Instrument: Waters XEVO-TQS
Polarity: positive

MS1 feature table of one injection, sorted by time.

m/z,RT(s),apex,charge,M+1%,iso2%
345.067,357,3.0e6,-,-,-
183.509,357,3.0e6,-,-,-
345.515,357,2.2e6,-,-,-
143.676,358,3.5e6,-,-,-
96.925,358,3.0e6,-,-,-
161.031,358,2.8e6,-,-,-
123.567,358,2.5e6,-,-,-
219.049,358,2.5e6,-,-,-
144.957,359,3.5e6,-,-,-
166.346,359,3.5e6,-,-,-
84.949,359,3.4e6,-,-,-
111.911,359,2.9e6,-,-,-
187.607,359,2.7e6,-,-,-
112.296,360,4.0e6,-,-,-
199.390,360,3.6e6,-,-,-
160.967,360,3.5e6,-,-,-
144.765,360,2.6e6,-,-,-
183.381,361,3.6e6,-,-,-
145.149,361,2.8e6,-,-,-
159.302,362,3.7e6,-,-,-
143.804,362,3.6e6,-,-,-
164.425,362,3.0e6,-,-,-
189.080,362,2.9e6,-,-,-
148.927,362,2.7e6,-,-,-
116.587,362,2.6e6,-,-,-
176.721,362,2.0e6,-,-,-
204.129,363,3.1e6,-,-,-
117.419,363,3.0e6,-,-,-
112.232,363,3.0e6,-,-,-
55.616,363,2.8e6,-,-,-
74.126,363,2.7e6,-,-,-
159.366,363,2.6e6,-,-,-
188.824,363,2.1e6,-,-,-
128.306,364,5.3e6,-,-,-
144.573,364,3.4e6,-,-,-
160.711,364,3.4e6,-,-,-
112.104,364,3.3e6,-,-,-
55.681,364,2.6e6,-,-,-
227.118,364,2.4e6,-,-,-
145.213,364,2.1e6,-,-,-
